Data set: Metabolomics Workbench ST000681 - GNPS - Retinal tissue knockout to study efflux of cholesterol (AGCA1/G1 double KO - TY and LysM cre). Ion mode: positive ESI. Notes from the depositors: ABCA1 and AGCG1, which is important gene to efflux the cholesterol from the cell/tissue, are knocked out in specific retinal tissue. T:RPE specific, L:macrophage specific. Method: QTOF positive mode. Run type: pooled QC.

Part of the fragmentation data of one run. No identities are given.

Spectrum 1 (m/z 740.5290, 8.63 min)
59.062 43, 411.348 32, 439.377 292, 461.357 39, 467.412 44, 656.574 232, 658.610 60, 661.538 1000, 661.612 114

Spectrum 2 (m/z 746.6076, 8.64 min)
282.278 52, 361.271 30, 369.352 70, 439.374 229, 461.359 43, 467.408 37, 656.583 191, 658.604 164, 661.531 1000, 661.614 99, 740.635 715, 746.599 83

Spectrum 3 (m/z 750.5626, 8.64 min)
88.112 103, 282.275 31, 310.308 33, 369.349 82, 439.376 199, 461.352 43, 656.561 45, 656.588 106, 658.607 159, 661.534 1000, 661.618 97, 740.524 36, 740.636 547, 746.523 44, 746.566 40, 746.613 114, 746.671 32, 750.556 853

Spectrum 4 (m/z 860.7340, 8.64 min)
261.221 37, 369.348 57, 439.382 134, 545.461 31, 547.473 104, 571.481 31, 597.489 123, 656.584 147, 658.606 120, 661.535 735, 661.619 77, 740.636 406, 746.605 57, 750.555 974, 825.697 1000, 860.728 714

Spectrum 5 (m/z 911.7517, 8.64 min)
261.224 39, 369.350 31, 439.376 46, 545.453 56, 547.477 95, 573.493 32, 597.490 137, 656.578 73, 658.614 51, 661.531 375, 740.635 210, 750.552 598, 807.679 38, 825.690 1000, 860.626 36, 860.658 59, 860.720 391, 876.712 352

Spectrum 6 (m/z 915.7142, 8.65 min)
547.475 35, 597.484 37, 661.539 86, 740.641 53, 750.560 136, 825.690 303, 860.730 147, 876.714 160, 911.732 1000, 915.704 773

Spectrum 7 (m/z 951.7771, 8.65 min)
661.541 58, 750.550 81, 825.697 201, 860.655 38, 860.724 84, 876.716 115, 911.732 648, 915.707 1000

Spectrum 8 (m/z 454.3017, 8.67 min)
101.060 102, 149.023 112, 217.134 58, 279.091 124, 337.216 70, 366.264 1000, 366.357 45, 409.266 132, 409.283 117, 413.266 429, 413.291 60, 426.298 189, 454.299 232

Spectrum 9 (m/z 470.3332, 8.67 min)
59.052 121, 87.048 32, 88.112 35, 117.092 36, 149.020 48, 159.065 31, 175.130 98, 203.125 69, 217.139 76, 233.170 74, 279.097 158, 301.138 133, 337.217 36, 337.233 54, 366.195 109, 366.264 998, 409.278 327, 409.303 50, 413.265 1000, 426.258 61, 426.291 222, 426.320 41, 453.312 328, 454.255 63, 454.281 41, 454.301 350, 454.361 53, 454.418 42

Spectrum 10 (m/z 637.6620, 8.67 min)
250.252 83, 251.255 62, 264.268 156, 265.271 133, 366.262 31, 470.331 30, 478.389 146, 601.607 90, 619.621 1000

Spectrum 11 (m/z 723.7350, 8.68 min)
88.112 58, 369.352 1000, 370.355 140, 371.358 33, 619.616 282, 637.627 34, 645.565 44, 663.571 76, 698.605 352, 723.729 154

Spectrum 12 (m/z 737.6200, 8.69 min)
59.062 164, 184.075 9, 369.352 117, 370.351 29, 411.344 12, 433.330 14, 435.346 21, 437.363 21, 461.369 9, 573.490 21, 579.542 10, 599.497 13, 618.620 9, 619.620 40, 637.619 10, 645.559 11, 663.579 20, 697.580 9, 698.612 59, 723.495 13, 723.531 18, 723.612 30, 723.730 59, 726.555 79, 726.641 28, 732.455 10, 732.613 186, 737.617 1000

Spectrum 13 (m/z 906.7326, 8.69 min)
184.072 158, 277.215 63, 369.351 45, 491.371 178, 577.517 340, 589.480 364, 615.498 490, 698.608 46, 723.732 42, 726.554 52, 732.610 115, 737.546 43, 737.616 1000, 747.614 319, 853.726 77, 871.737 565

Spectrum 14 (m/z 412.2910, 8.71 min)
59.052 161, 59.062 46, 87.046 118, 117.092 72, 175.131 285, 203.134 46, 233.170 97, 233.184 86, 261.172 73, 274.975 41, 301.134 43, 302.145 251, 309.209 70, 317.120 157, 317.187 209, 337.213 46, 365.292 86, 367.270 1000, 382.243 196, 382.285 293, 384.163 59, 384.232 59, 384.261 78, 384.291 201, 384.334 725, 395.255 80, 395.276 244, 412.287 277

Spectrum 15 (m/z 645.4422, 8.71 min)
175.137 34, 203.133 22, 231.163 21, 233.171 51, 251.189 18, 291.221 29, 302.142 35, 309.223 15, 317.113 27, 317.188 14, 337.216 17, 367.269 158, 382.232 19, 382.252 27, 382.289 50, 384.259 26, 384.297 43, 384.335 111, 395.267 94, 395.301 18, 412.290 161, 412.386 26, 425.311 218, 442.308 16, 442.319 21, 442.344 95, 610.587 17, 645.441 1000

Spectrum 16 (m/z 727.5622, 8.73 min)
335.219 55, 359.219 38, 369.353 150, 682.602 134, 703.565 1000, 705.512 72, 722.509 156, 727.564 513

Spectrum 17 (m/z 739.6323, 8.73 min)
59.063 136, 335.217 35, 359.219 69, 369.351 121, 645.438 31, 682.598 109, 703.565 887, 705.502 64, 722.516 132, 722.615 31, 727.563 969, 739.633 1000

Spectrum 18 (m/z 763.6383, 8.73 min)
59.065 37, 682.607 88, 703.565 648, 705.515 37, 722.510 38, 727.561 639, 739.634 1000

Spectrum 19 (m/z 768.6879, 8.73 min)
88.113 62, 184.072 42, 369.350 36, 579.540 40, 682.592 39, 703.566 497, 722.503 70, 727.568 517, 739.629 1000, 763.516 37, 763.588 742, 763.785 34, 768.684 341

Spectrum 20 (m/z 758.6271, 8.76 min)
184.073 167, 687.556 1000

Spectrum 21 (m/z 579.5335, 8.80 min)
149.022 36, 301.141 1000, 579.531 176

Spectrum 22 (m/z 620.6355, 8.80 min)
266.282 42, 301.140 1000, 579.293 114, 579.533 219, 602.626 39, 620.632 218

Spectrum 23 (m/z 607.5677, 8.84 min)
149.024 58, 301.141 1000, 352.242 134, 352.354 267, 607.563 333

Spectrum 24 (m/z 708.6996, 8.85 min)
59.063 112, 264.267 27, 341.305 10, 409.332 41, 411.347 82, 435.347 62, 437.359 15, 463.378 23, 491.410 18, 519.444 13, 521.459 6, 547.470 16, 575.504 61, 603.532 14, 607.568 82, 612.596 11, 614.627 14, 632.634 113, 642.605 9, 647.462 6, 647.561 81, 650.650 9, 691.584 5, 706.441 8, 708.694 1000

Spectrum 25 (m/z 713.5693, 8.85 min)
409.334 65, 411.347 129, 435.348 100, 463.379 36, 491.412 31, 547.472 33, 575.503 113, 607.567 34, 632.637 82, 647.559 33, 708.589 36, 708.700 1000, 713.568 480

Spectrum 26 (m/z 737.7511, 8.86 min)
88.113 347, 264.268 24, 409.335 18, 411.347 33, 435.345 27, 547.478 13, 575.504 35, 632.636 159, 650.648 71, 708.601 74, 708.700 376, 713.572 367, 737.751 1000

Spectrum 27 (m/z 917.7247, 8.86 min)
632.632 28, 708.693 50, 713.570 34, 737.750 181, 891.708 450, 917.722 1000

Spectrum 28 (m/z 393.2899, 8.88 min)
57.073 57, 71.087 66, 149.023 1000, 150.025 794, 151.028 415, 167.034 82, 168.036 92, 169.040 90, 175.134 119, 203.127 45, 233.174 72, 251.189 43, 280.159 57, 289.202 38, 302.155 53, 307.206 84, 309.226 40, 324.211 38, 324.324 198, 337.220 177, 354.259 253, 354.370 39, 367.271 745, 384.230 46, 384.268 41, 384.288 54, 384.335 569, 393.292 254

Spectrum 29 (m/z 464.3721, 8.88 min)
74.097 463, 149.023 1000, 150.026 768, 151.029 556, 167.032 113, 168.036 193, 169.038 70, 175.131 68, 233.177 56, 281.165 101, 289.209 57, 302.143 98, 307.207 81, 309.224 59, 324.186 68, 324.248 60, 324.329 197, 337.219 267, 354.239 112, 367.266 622, 384.238 115, 384.282 73, 384.297 89, 384.328 304, 384.345 139, 393.208 108, 393.295 553, 464.367 108

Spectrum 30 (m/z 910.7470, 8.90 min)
369.345 14, 478.390 21, 549.489 41, 573.486 29, 575.499 113, 589.477 10, 590.638 11, 595.470 10, 597.482 14, 599.505 55, 608.636 57, 613.487 79, 615.498 18, 619.475 20, 621.486 16, 632.634 11, 633.579 82, 656.642 141, 666.682 20, 668.615 28, 688.597 183, 711.379 12, 751.560 193, 751.684 16, 751.767 103, 875.717 184, 893.716 135, 910.734 1000

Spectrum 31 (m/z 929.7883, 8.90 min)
549.491 62, 573.490 36, 575.505 114, 599.504 56, 613.484 90, 633.584 43, 656.648 65, 688.607 85, 751.567 97, 751.768 60, 875.716 212, 893.727 141, 910.734 1000, 929.787 485

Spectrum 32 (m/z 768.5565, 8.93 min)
310.311 61, 361.273 32, 435.348 106, 437.362 171, 439.378 163, 463.374 35, 489.391 68, 517.426 189, 545.457 52, 547.472 35, 573.485 56, 601.521 108, 709.557 65, 717.602 58, 734.631 1000

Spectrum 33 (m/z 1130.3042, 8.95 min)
371.100 56, 909.711 166, 941.724 1000, 1130.299 320

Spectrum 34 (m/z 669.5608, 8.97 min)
264.269 53, 266.285 48, 278.284 513, 296.295 78, 369.352 105, 616.641 36, 628.637 113, 646.650 1000, 664.656 206, 669.560 152

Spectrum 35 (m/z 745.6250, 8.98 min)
59.063 50, 369.352 88, 646.650 133, 669.562 64, 685.556 647, 685.629 44, 704.584 98, 739.587 1000, 739.767 195, 745.631 209

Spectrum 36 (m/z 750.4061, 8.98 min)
88.113 120, 369.353 56, 468.410 31, 646.652 134, 669.560 50, 685.551 641, 704.576 74, 709.385 331, 739.585 1000, 739.763 179, 745.567 58, 745.618 298, 750.413 83

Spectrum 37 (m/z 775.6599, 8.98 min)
59.063 73, 369.353 58, 450.360 41, 646.644 141, 669.564 68, 685.553 495, 704.561 43, 704.637 45, 709.381 795, 715.465 59, 739.587 970, 739.777 142, 745.601 146, 745.639 156, 745.689 41, 750.398 84, 750.566 1000, 750.656 235, 775.660 339

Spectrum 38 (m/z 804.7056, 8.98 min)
88.112 94, 184.070 40, 413.265 309, 414.271 335, 493.426 97, 575.492 66, 601.525 57, 646.653 129, 652.648 65, 669.547 40, 685.554 531, 693.344 39, 704.577 81, 709.377 723, 715.465 170, 739.590 929, 739.764 138, 745.494 42, 745.545 42, 745.582 58, 745.625 365, 745.684 55, 750.411 59, 750.561 1000, 750.655 312, 775.532 54, 775.593 120, 775.650 581

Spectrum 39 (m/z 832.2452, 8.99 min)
184.074 32, 239.094 35, 299.062 56, 355.070 211, 359.033 25, 413.268 69, 414.272 68, 415.033 25, 429.085 34, 493.427 21, 503.108 37, 573.501 18, 575.506 38, 577.132 17, 685.556 77, 709.383 99, 715.453 17, 739.587 128, 739.770 19, 745.627 51, 750.404 25, 750.560 142, 750.640 39, 775.592 16, 775.662 70, 804.555 105, 804.683 134, 832.242 1000

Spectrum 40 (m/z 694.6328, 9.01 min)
369.351 33, 413.263 39, 414.270 58, 579.533 720, 646.651 56, 647.458 1000, 647.652 77, 659.594 68, 692.581 63, 694.636 45

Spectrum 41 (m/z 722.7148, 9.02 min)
59.062 227, 369.353 78, 370.357 35, 423.347 32, 425.360 108, 429.302 39, 449.365 32, 463.380 43, 547.471 37, 561.488 41, 575.503 50, 579.537 1000, 601.513 97, 646.651 55, 647.455 671, 647.650 34, 659.604 89, 692.579 43, 694.540 162, 694.639 46, 699.496 374, 699.589 828, 722.714 734

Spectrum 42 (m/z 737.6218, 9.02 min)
59.062 58, 369.350 58, 425.359 145, 437.357 31, 449.364 50, 463.376 69, 561.492 52, 575.506 54, 579.535 499, 601.511 60, 646.646 70, 647.461 384, 694.535 117, 699.497 285, 699.591 321, 705.485 38, 720.595 45, 722.507 263, 722.628 1000, 722.713 535, 737.626 231

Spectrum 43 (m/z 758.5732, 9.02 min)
184.073 244, 369.347 16, 425.363 34, 449.354 11, 463.376 14, 535.478 16, 561.482 13, 575.502 44, 579.533 138, 601.515 15, 646.648 15, 647.458 89, 659.597 13, 694.540 36, 699.498 80, 699.598 93, 722.460 20, 722.501 61, 722.628 225, 722.711 213, 737.591 352, 737.732 11, 737.759 14, 758.572 1000

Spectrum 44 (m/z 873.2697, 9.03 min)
184.073 237, 575.504 44, 579.536 81, 647.456 55, 699.489 45, 699.592 73, 722.493 37, 722.635 153, 722.711 125, 737.592 169, 737.634 65, 758.569 1000, 873.268 78

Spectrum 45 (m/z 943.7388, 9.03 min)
597.488 183, 599.501 108, 601.518 112, 861.733 49, 879.747 1000, 893.723 172, 914.780 307, 943.738 934

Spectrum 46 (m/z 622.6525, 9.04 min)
268.299 191, 282.292 7, 282.320 8, 286.304 18, 311.304 33, 321.279 82, 323.309 20, 325.310 61, 340.360 13, 354.375 66, 369.343 8, 604.634 197, 604.667 36, 605.557 7, 605.581 7, 605.608 20, 620.668 7, 622.648 1000

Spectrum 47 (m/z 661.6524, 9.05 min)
266.283 54, 268.300 31, 284.294 122, 302.304 44, 367.334 33, 368.390 62, 369.354 203, 604.639 68, 616.642 43, 622.651 238, 626.610 163, 634.649 713, 645.562 172, 652.663 1000

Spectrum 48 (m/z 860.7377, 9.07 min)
184.073 50, 277.215 44, 465.392 31, 523.471 44, 537.452 80, 549.490 97, 561.453 94, 563.466 73, 565.480 71, 573.489 46, 575.505 67, 577.522 38, 587.468 127, 589.481 64, 601.516 58, 615.498 79, 760.624 357, 810.610 1000, 825.696 53, 843.709 392, 860.731 893

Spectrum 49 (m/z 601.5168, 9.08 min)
57.078 15, 59.062 5, 191.071 54, 599.603 32, 601.518 1000

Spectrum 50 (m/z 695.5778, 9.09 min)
135.116 20, 147.115 31, 161.133 36, 175.150 20, 243.212 19, 309.239 17, 327.236 68, 369.352 519, 580.535 529, 601.449 17, 601.519 234, 695.578 1000

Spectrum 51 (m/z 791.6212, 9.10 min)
367.224 46, 369.354 57, 695.578 52, 735.572 1000, 771.639 373, 791.615 533
